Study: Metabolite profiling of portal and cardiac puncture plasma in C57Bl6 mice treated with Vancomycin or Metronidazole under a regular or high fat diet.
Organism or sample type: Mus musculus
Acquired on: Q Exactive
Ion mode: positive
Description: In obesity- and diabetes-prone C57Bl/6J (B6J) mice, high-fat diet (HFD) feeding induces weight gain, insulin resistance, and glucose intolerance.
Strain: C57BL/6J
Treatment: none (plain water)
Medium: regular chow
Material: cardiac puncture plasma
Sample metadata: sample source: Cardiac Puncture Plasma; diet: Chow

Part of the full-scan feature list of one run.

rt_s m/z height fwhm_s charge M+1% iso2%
559 145.104 2.9e6 4 1 3 -
559 166.083 2.3e5 6 - - -
559 277.080 2.1e5 4 - - -
559 102.127 2.6e6 2 - - -
559 287.140 1.3e6 4 - - -
559 133.104 5.0e5 4 - - -
561 102.127 2.7e6 1 - - -
561 332.226 6.2e5 4 1 17 -
561 143.153 2.7e5 240 - - -
561 189.133 2.7e5 5 - - -
561 84.959 5.5e5 4 - - -
562 322.152 2.5e5 4 - - -
563 367.123 3.5e5 4 1 18 -
563 672.905 2.5e5 10 1 18 -
563 167.012 2.5e6 20 - - -
563 217.103 2.0e5 24 - - -
564 148.042 1.8e6 4 1 6 -
564 110.071 8.7e5 3 - - -
565 102.127 2.7e6 5 - - -
565 162.111 2.5e6 14 - - -
565 178.058 2.9e6 5 1 8 -
565 110.071 9.7e5 3 1 7 -
565 716.428 4.5e5 9 2 74 -
565 84.959 4.1e5 12 - - -
565 157.073 2.7e5 6 - - -
565 200.040 2.1e5 7 - - -
565 483.966 2.5e5 8 - - -
565 70.065 2.1e5 2 - - -
566 115.086 1.5e6 2 1 6 -
566 212.102 4.5e5 4 - - -
567 134.100 6.1e5 4 - - -
567 155.078 4.4e5 4 - - -
567 483.631 4.4e5 6 - - -
567 194.032 2.7e5 8 1 6 -
568 72.080 1.2e6 3 1 5 -
568 89.107 1.8e6 2 - - -
569 179.004 2.3e6 4 1 5 -
571 102.127 2.7e6 7 - - -
571 110.071 6.1e5 6 1 7 -
571 163.107 2.2e5 7 - - -
571 125.985 2.3e6 15 - - -
571 115.086 1.0e6 3 - - -
571 203.149 8.4e5 4 1 11 -
571 221.148 4.5e5 3 - - -
571 128.070 2.4e5 37 - - -
572 131.089 2.6e6 1 1 3 -
572 694.415 3.1e5 8 - - -
572 231.064 5.3e5 5 1 6 -
572 129.102 2.3e6 2 1 9 -
572 191.075 8.9e5 4 1 9 -
572 293.216 2.9e5 3 - - -
573 163.132 7.7e5 52 - - -
573 101.107 2.6e5 4 - - -
573 84.080 2.5e6 4 1 6 -
573 129.101 2.4e6 2 1 8 -
573 170.091 7.9e5 7 - - -
573 185.068 5.4e5 5 - - -
573 177.122 3.4e5 4 - - -
573 499.249 2.3e5 3 - - -
573 359.161 2.2e5 3 - - -
573 477.267 2.2e5 2 - - -
573 132.076 6.3e5 6 - - -
574 309.163 2.6e5 6 - - -
574 498.641 3.8e5 8 3 63 -
574 248.111 2.1e5 3 - - -
574 204.133 8.0e5 4 1 10 -
574 226.115 4.9e5 4 - - -
575 205.153 2.4e6 4 1 10 -
575 738.441 3.0e5 6 2 91 -
575 131.089 1.4e6 2 - - -
575 498.307 5.4e5 6 1 9 -
575 217.153 3.0e5 4 1 9 -
575 118.086 1.9e6 7 - - -
575 126.102 9.5e5 1 - - -
576 165.062 2.0e5 4 - - -
576 246.154 5.9e5 3 1 11 -
577 203.138 1.2e6 4 1 12 -
577 225.119 2.9e5 4 1 9 -
578 84.959 3.2e5 3 - - -
578 102.127 2.7e6 10 - - -
579 127.105 1.5e6 4 1 3 -
580 191.138 1.6e6 5 1 8 -
580 109.075 9.1e5 1 1 7 -
580 513.317 3.1e5 10 1 8 -
580 127.099 2.2e5 4 1 6 -
581 512.982 4.4e5 9 - - -
582 144.101 1.4e6 5 1 9 -
582 144.047 4.1e5 5 - - -
582 122.071 2.0e6 5 - - -
582 188.127 7.3e5 15 1 9 -
582 513.651 2.0e5 8 - - -
583 167.012 1.7e6 3 - - -
583 260.170 4.1e5 4 1 11 -
583 138.102 3.5e5 4 - - -
584 125.985 1.6e6 8 - - -
584 132.101 3.1e5 119 - - -
584 102.127 2.6e6 3 - - -
585 84.959 3.1e5 9 - - -
585 135.101 2.2e5 3 1 11 -
586 178.085 2.9e5 5 1 12 -
587 498.307 2.1e5 12 - - -
587 527.658 4.0e5 8 - - -
587 161.127 2.7e6 1 - - -
588 174.159 4.1e5 5 1 10 -
588 527.992 2.8e5 9 - - -
588 135.101 2.5e5 17 - - -
589 102.127 2.2e6 2 - - -
590 435.110 2.1e6 3 1 17 8
590 167.012 1.5e6 2 - - -
590 451.084 3.8e5 3 1 22 13
590 148.042 5.3e5 2 - - -
590 207.068 1.4e6 4 2 20 -
591 167.012 1.4e6 2 - - -
591 84.959 2.7e5 3 - - -
592 102.127 2.6e6 4 - - -
592 100.075 2.1e5 64 - - -
593 171.148 7.8e5 11 - - -
593 167.012 1.6e6 2 - - -
594 84.959 2.8e5 1 - - -
594 276.153 2.2e5 6 1 18 -
594 102.127 2.5e6 3 - - -
596 170.091 6.9e5 2 - - -
596 227.112 9.2e5 5 1 11 -
596 84.959 2.6e5 37 - - -
596 542.333 2.6e5 9 3 83 -
598 241.153 8.3e5 9 - - -
599 102.127 2.6e6 3 - - -
599 167.012 1.4e6 6 - - -
599 125.985 1.3e6 6 - - -
599 404.172 8.1e5 4 1 18 3
599 118.085 6.2e5 12 - - -
599 170.091 2.6e6 5 - - -
600 244.110 2.5e5 5 1 12 8
602 167.012 1.2e6 1 - - -
603 171.148 6.0e5 3 - - -
604 125.985 1.2e6 2 - - -
607 171.148 6.0e5 12 - - -
608 102.127 2.6e6 14 - - -
608 125.985 1.2e6 3 - - -
608 192.073 3.5e5 8 1 9 -
608 124.086 2.9e5 5 1 7 -
610 167.012 1.2e6 2 - - -
612 357.210 2.4e5 6 1 23 -
613 167.012 1.1e6 3 - - -
613 355.152 3.4e5 7 - - -
614 118.085 4.7e5 5 - - -
615 161.127 4.8e5 5 1 8 2
615 231.169 3.2e5 5 1 13 -
615 102.127 2.5e6 11 - - -
615 167.012 1.0e6 1 - - -
617 167.012 1.1e6 6 - - -
619 177.122 2.4e5 6 1 7 -
620 118.086 4.0e5 3 - - -
620 170.091 9.6e5 5 - - -
620 188.115 2.3e5 5 2 18 -
621 125.985 1.1e6 18 - - -
623 128.070 2.0e5 27 1 12 -
623 118.085 4.2e5 5 - - -
623 167.012 1.0e6 5 - - -
624 113.107 3.3e5 5 1 10 -
626 102.127 2.4e6 3 - - -
626 198.123 1.3e6 4 1 10 -
627 79.021 3.0e6 1 - - -
628 118.085 3.8e5 7 - - -
629 102.127 2.5e6 2 - - -
629 167.012 9.9e5 2 - - -
629 171.148 6.3e5 15 - - -
630 167.012 9.3e5 1 - - -
630 164.073 3.8e5 2 - - -
630 173.077 3.4e5 43 - - -
632 102.127 2.4e6 4 - - -
632 167.012 1.1e6 3 - - -
632 164.073 7.1e5 5 - - -
634 118.064 2.0e5 210 - - -
635 104.106 4.0e5 2 - - -
635 118.085 4.1e5 3 - - -
636 170.091 3.9e5 3 - - -
636 171.148 6.2e5 9 - - -
636 104.106 5.2e5 3 - - -
637 296.064 3.1e5 3 1 11 8
637 125.985 1.0e6 3 - - -
637 170.091 4.8e5 3 1 9 -
638 240.179 2.3e5 386 - - -
638 241.128 2.6e6 4 1 10 -
638 121.068 4.5e5 4 - - -
638 102.127 2.5e6 6 - - -
638 167.012 9.7e5 6 - - -
638 118.085 3.8e5 10 - - -
639 125.985 9.9e5 2 - - -
641 102.127 2.4e6 1 - - -
641 176.127 4.4e5 6 1 10 -
641 260.195 2.0e5 5 1 14 -
642 84.959 2.0e5 77 - - -
642 135.101 2.3e5 43 - - -
642 102.127 2.5e6 2 - - -
643 125.985 9.6e5 3 - - -
643 167.012 9.8e5 5 - - -
643 125.985 9.4e5 5 - - -
644 102.127 2.4e6 4 - - -
647 126.054 2.0e5 42 - - -
648 102.127 2.5e6 3 - - -
648 167.012 9.4e5 3 - - -
649 118.085 3.0e5 2 - - -
651 125.985 1.0e6 4 - - -
652 79.021 3.0e6 1 - - -
654 102.127 2.5e6 5 - - -
654 167.012 8.8e5 6 - - -
655 125.985 9.0e5 3 - - -
656 102.127 2.3e6 1 - - -
656 125.985 9.3e5 5 - - -
656 167.012 9.2e5 3 - - -
656 246.179 1.9e6 4 1 11 1
656 123.593 5.0e5 1 - - -
657 102.127 2.4e6 5 - - -
659 79.021 3.0e6 3 - - -
659 167.012 8.6e5 2 - - -
660 167.012 9.2e5 1 - - -
660 205.153 4.6e5 5 1 11 -
661 125.985 9.2e5 3 - - -
661 102.127 2.4e6 2 - - -
662 167.012 8.1e5 1 - - -
663 167.012 8.3e5 2 - - -
663 125.985 9.6e5 2 - - -
664 102.127 2.5e6 3 - - -
665 75.100 3.6e5 1 - - -
667 242.640 1.9e6 6 2 23 -
668 118.085 2.5e5 1 - - -
668 102.127 2.4e6 2 - - -
671 125.985 8.8e5 2 - - -
672 102.127 2.4e6 6 - - -
672 118.085 2.3e5 27 - - -
674 79.021 3.0e6 5 - - -
675 102.127 2.4e6 2 - - -
675 125.985 8.5e5 3 - - -
676 129.101 9.5e5 4 - - -
677 167.012 8.1e5 14 - - -
677 79.021 3.1e6 9 - - -
677 102.127 2.4e6 2 - - -
679 125.985 8.9e5 3 - - -
680 102.127 2.4e6 3 - - -
680 184.072 1.4e6 15 1 6 -
680 125.985 8.9e5 2 - - -
680 130.085 3.3e5 7 1 8 -
680 167.012 8.0e5 2 - - -
681 125.985 9.0e5 6 - - -
681 214.646 4.0e5 5 2 22 -
682 167.012 8.2e5 4 - - -
683 75.099 4.4e5 2 - - -
684 79.021 2.7e6 1 - - -
685 79.021 2.9e6 2 - - -
686 167.012 7.5e5 2 - - -
686 102.127 2.5e6 4 - - -
688 167.012 7.0e5 1 - - -
688 146.164 2.2e6 141 1 8 -
688 132.101 2.1e5 2 - - -
688 79.021 3.0e6 4 - - -
689 128.070 2.0e5 14 - - -
690 125.985 8.7e5 3 - - -
692 125.985 8.6e5 1 - - -
692 179.127 2.5e6 6 2 17 -
693 357.247 8.9e5 5 1 18 2
693 167.012 7.6e5 12 - - -
695 79.021 2.9e6 3 - - -
697 102.127 2.4e6 9 - - -
697 128.070 2.0e5 8 - - -
697 171.148 6.1e5 63 - - -
697 126.054 2.1e5 51 - - -
698 102.127 2.4e6 2 - - -
699 79.021 2.7e6 2 - - -
700 102.127 2.4e6 1 - - -
701 102.127 2.4e6 2 - - -
702 79.021 2.9e6 2 - - -
704 135.101 2.4e5 23 - - -
704 132.101 2.3e5 79 1 9 -
704 102.127 2.5e6 3 - - -
706 79.021 3.0e6 3 - - -
707 102.127 2.4e6 1 - - -
708 79.021 2.8e6 2 - - -
708 185.127 4.4e5 6 - - -
709 167.012 7.6e5 10 - - -
709 75.099 4.4e5 2 - - -
711 125.985 9.0e5 43 - - -
712 75.100 3.6e5 1 - - -
713 79.021 2.9e6 4 - - -
714 100.075 2.0e5 122 - - -
714 171.148 5.6e5 3 - - -
714 167.012 7.4e5 2 - - -
715 171.148 5.6e5 4 - - -
716 167.012 7.1e5 3 - - -
722 167.012 7.3e5 4 - - -
722 171.148 5.8e5 10 - - -
722 79.021 2.4e6 2 - - -
724 79.021 3.0e6 3 - - -
724 102.127 2.5e6 18 - - -
724 167.012 7.1e5 3 - - -
726 79.021 2.7e6 2 - - -
726 102.127 2.4e6 3 - - -
728 79.021 2.6e6 2 - - -
728 102.127 2.4e6 7 - - -
734 167.012 6.5e5 2 - - -
735 102.127 2.4e6 2 - - -
735 135.101 2.3e5 10 - - -
736 125.985 7.7e5 4 - - -
737 102.127 2.4e6 2 - - -
740 79.021 2.9e6 7 - - -
741 102.127 2.4e6 3 - - -
742 102.127 2.4e6 3 - - -
742 125.985 8.4e5 7 - - -
742 167.012 7.4e5 13 - - -
742 79.021 2.8e6 6 - - -
745 102.127 2.3e6 2 - - -
746 102.127 2.3e6 1 - - -
748 102.127 2.3e6 3 - - -
748 79.021 2.5e6 1 - - -
750 102.127 2.5e6 2 - - -
750 167.012 6.9e5 15 - - -
751 125.985 7.9e5 7 - - -
752 79.021 2.4e6 2 - - -
754 100.075 2.0e5 54 1 4 -
754 79.021 2.9e6 2 - - -
755 125.985 8.0e5 8 - - -
755 102.127 2.5e6 4 - - -
755 135.101 2.4e5 47 - - -
756 75.100 3.3e5 1 - - -
756 102.127 2.3e6 1 - - -
759 102.127 2.3e6 2 - - -
761 171.148 5.4e5 3 - - -
761 79.021 2.6e6 2 - - -
761 102.127 2.3e6 3 - - -
763 79.021 2.6e6 2 - - -
763 125.985 7.9e5 6 - - -
763 167.012 6.5e5 4 - - -
764 102.127 2.2e6 5 - - -
767 125.985 7.4e5 2 - - -
767 167.012 5.9e5 1 - - -
768 75.099 3.9e5 2 - - -
768 171.148 5.6e5 9 - - -
769 102.127 2.3e6 2 - - -
769 79.021 2.7e6 4 - - -
771 125.985 7.8e5 5 - - -
772 171.148 5.8e5 18 - - -
772 102.127 2.3e6 3 - - -
773 79.021 2.7e6 5 - - -
774 79.021 2.4e6 1 - - -
775 102.127 2.3e6 3 - - -
775 279.684 2.7e5 8 - - -
777 79.021 2.5e6 2 - - -
780 132.101 2.0e5 14 - - -
781 79.021 2.7e6 4 - - -
781 102.127 2.3e6 2 - - -
781 167.012 6.7e5 5 - - -
782 125.985 7.5e5 6 - - -
785 79.021 2.7e6 4 - - -
785 102.127 2.3e6 3 - - -
786 125.985 7.6e5 4 - - -
788 79.021 2.6e6 2 - - -
788 125.985 7.5e5 11 - - -
790 102.127 2.3e6 2 - - -
791 132.101 2.0e5 30 - - -
791 167.012 6.4e5 11 - - -
792 171.148 5.7e5 13 - - -
796 102.127 2.2e6 2 - - -
796 167.012 6.2e5 2 - - -
798 125.985 6.7e5 2 - - -
800 151.625 2.4e5 7 2 22 -
801 102.127 2.2e6 1 - - -
802 79.021 2.5e6 2 - - -
802 102.127 2.2e6 1 - - -
802 167.012 6.7e5 9 - - -
803 125.985 7.5e5 7 - - -
804 102.127 2.3e6 3 - - -
804 196.153 2.0e5 387 - - -
805 79.021 2.4e6 3 - - -
807 126.054 2.2e5 136 - - -
808 167.012 5.4e5 1 - - -
808 102.127 2.1e6 2 - - -
811 171.148 5.3e5 5 - - -
812 102.127 2.2e6 4 - - -
812 171.148 5.4e5 4 - - -
813 79.021 2.4e6 5 - - -
813 167.012 6.3e5 8 - - -
813 79.021 2.2e6 2 - - -
816 102.127 2.3e6 2 - - -
816 79.021 2.4e6 2 - - -
816 125.985 7.9e5 10 - - -
819 102.127 2.3e6 2 - - -
819 144.981 3.6e5 106 - - -
820 125.985 7.2e5 5 - - -
821 102.127 2.2e6 1 - - -
822 102.127 2.2e6 3 - - -
823 79.021 2.4e6 2 - - -
825 102.127 2.2e6 1 - - -
825 135.101 2.4e5 52 - - -
826 102.127 2.2e6 1 - - -
827 75.099 4.0e5 2 - - -
829 102.127 2.2e6 4 - - -
829 125.985 7.2e5 23 - - -
829 167.012 6.4e5 8 - - -
829 79.021 2.4e6 6 - - -
829 171.148 5.4e5 15 - - -
